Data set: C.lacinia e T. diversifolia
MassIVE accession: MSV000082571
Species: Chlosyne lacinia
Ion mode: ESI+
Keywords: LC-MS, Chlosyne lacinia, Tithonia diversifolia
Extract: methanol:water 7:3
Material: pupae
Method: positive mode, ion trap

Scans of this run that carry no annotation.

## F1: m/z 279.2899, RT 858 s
MZ	rel. int.
149.1042	6851
163.8391	693
167.1461	840
187.1796	280
201.1794	335
204.8075	789
205.1926	2734
219.1392	10000
243.2307	395
251.1887	317

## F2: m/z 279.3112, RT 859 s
MZ	rel. int.
149.1106	9722
167.0858	343
201.1068	1996
202.7730	216
205.1288	4109
215.1876	618
219.1277	10000
261.1848	442

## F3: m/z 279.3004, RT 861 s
MZ	rel. int.
149.1373	10000
155.1486	499
201.0518	725
205.1724	4592
215.1160	263
219.1331	9985
233.1821	460
234.9919	517
261.1634	2158

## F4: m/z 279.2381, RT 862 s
MZ	rel. int.
149.1346	8818
161.1794	224
167.1202	508
201.1469	837
205.1283	2479
215.1584	502
219.1556	10000
251.0547	307
261.2491	490
263.1484	253

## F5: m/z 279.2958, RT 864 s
MZ	rel. int.
149.1180	10000
154.1482	331
201.1698	1925
205.1392	2761
219.1318	9160
222.1794	553
236.9921	311
257.8669	617
260.1796	202

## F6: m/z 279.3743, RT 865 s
MZ	rel. int.
149.1398	7690
167.1435	431
201.1559	1565
205.1051	4048
219.1390	10000
223.2733	359
270.3044	344

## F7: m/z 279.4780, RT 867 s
MZ	rel. int.
149.1036	9160
149.9295	312
165.1169	238
166.9952	229
187.0228	218
201.1562	1858
205.0574	3640
219.1189	10000
223.1377	333
261.2299	779

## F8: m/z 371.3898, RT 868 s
MZ	rel. int.
129.1694	10000
147.1293	3943
201.2104	263
241.0128	527
241.2856	2102
247.3045	365
259.2821	4941
343.2807	458
352.3988	214
355.1513	911
361.8102	315

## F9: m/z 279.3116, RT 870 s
MZ	rel. int.
149.1114	6611
201.0863	961
205.1354	2549
219.1523	10000
223.2107	282

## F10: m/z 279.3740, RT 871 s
MZ	rel. int.
149.1342	8262
201.1031	1328
204.9043	705
205.1786	3503
219.1111	10000
243.0856	217
261.2284	354

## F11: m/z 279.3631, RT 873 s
MZ	rel. int.
149.1366	9482
191.1673	695
201.1268	613
205.1108	7886
215.1973	222
219.1363	10000
237.1797	288
261.1588	309

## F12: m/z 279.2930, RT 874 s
MZ	rel. int.
133.1171	200
149.1221	10000
167.1326	660
173.1117	731
201.1380	2058
205.1042	3987
219.1764	8716
261.2668	657
261.8889	226

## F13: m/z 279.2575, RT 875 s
MZ	rel. int.
149.1257	9517
167.1123	668
173.1870	564
191.1168	651
201.1480	778
205.1330	4534
215.2729	208
219.1095	10000
223.1792	204
249.1482	714
261.1881	205

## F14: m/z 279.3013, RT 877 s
MZ	rel. int.
149.1094	7417
169.2108	363
175.1796	324
201.1130	853
205.1449	4045
219.1250	10000
233.1537	253
238.0233	262

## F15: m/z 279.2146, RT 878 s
MZ	rel. int.
149.1102	10000
167.1241	432
177.1482	300
201.1183	917
205.1134	4673
215.1998	637
219.0916	9258
219.2127	905
223.0859	239
237.9878	562
261.1794	369

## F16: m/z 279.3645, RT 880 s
MZ	rel. int.
149.1661	7725
167.1035	548
191.0233	321
201.0970	2128
204.2564	1164
205.1880	1965
219.1295	10000
261.0903	770

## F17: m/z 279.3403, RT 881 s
MZ	rel. int.
149.1230	5903
167.1794	222
201.0437	1257
202.1170	417
205.1338	1898
219.1131	10000
233.2702	451

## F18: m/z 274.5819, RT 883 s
MZ	rel. int.
85.4294	291
88.3008	2113
102.2516	2466
104.2417	360
106.2607	665
212.3152	540
230.3206	887
256.3198	10000
257.3353	251

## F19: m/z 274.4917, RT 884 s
MZ	rel. int.
85.2418	409
86.1982	350
88.2731	1615
102.2353	1459
106.2608	1194
173.2107	271
212.2771	435
230.2747	339
256.3624	10000

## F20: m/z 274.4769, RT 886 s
MZ	rel. int.
88.3085	1564
102.2864	1836
106.2243	1094
230.3540	966
256.2934	10000

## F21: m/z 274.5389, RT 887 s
MZ	rel. int.
88.2553	1519
89.3980	217
102.2549	1617
106.1968	336
107.3356	261
230.2376	310
231.3048	261
256.3661	10000

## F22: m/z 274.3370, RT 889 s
MZ	rel. int.
187.2421	3140
212.2660	4075
215.1474	912
218.2731	4434
230.2934	10000
232.1772	588
255.2417	8857

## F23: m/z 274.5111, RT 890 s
MZ	rel. int.
212.2640	6675
233.0547	10000
250.1795	7778
254.8990	2529
255.8968	1433

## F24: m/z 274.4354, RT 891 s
MZ	rel. int.
88.2771	482
102.2338	1892
106.2480	2024
230.2422	516
253.0861	338
256.3714	10000

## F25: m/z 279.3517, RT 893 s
MZ	rel. int.
149.1330	10000
166.9918	387
199.1795	378
201.2004	1827
205.1884	4707
217.2729	493
219.1169	8843
242.0859	554
243.2054	642
261.2001	1263

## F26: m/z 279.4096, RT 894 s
MZ	rel. int.
149.1435	10000
173.1810	329
201.1160	2213
205.1457	3289
215.2364	285
219.1386	7900
261.1610	833

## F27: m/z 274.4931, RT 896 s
MZ	rel. int.
185.2386	1213
212.2418	4597
230.2347	10000
232.8956	1189
256.7356	945

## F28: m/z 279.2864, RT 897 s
MZ	rel. int.
149.1082	6729
190.9608	222
201.1359	1360
204.2106	249
205.1213	2649
215.1167	273
219.1088	10000
223.1170	302
233.1936	350

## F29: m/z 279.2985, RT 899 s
MZ	rel. int.
149.0939	10000
201.0998	1599
205.0525	4824
205.2483	1243
219.1615	9238
223.1481	420
243.2036	964
260.1793	223
261.2421	331

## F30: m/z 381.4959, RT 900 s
MZ	rel. int.
129.1482	521
141.1796	402
143.0852	561
147.1499	606
149.1944	960
156.1792	421
159.1835	500
169.1685	1843
171.1789	880
173.0973	1495
177.0472	440
179.1202	527
181.1549	2788
184.0739	956
187.2121	3313
189.1599	1278
191.0545	526
197.1776	3347
199.2025	2438
201.1702	1517
205.0515	640
215.1776	4077
218.2078	634
219.1480	493
225.1902	3455
229.1889	1327
233.1135	1890
243.1567	10000
244.2173	605
247.2426	1967
261.1533	4468
262.1481	603
275.1898	4265
279.2191	704
293.1931	1346
331.2266	461
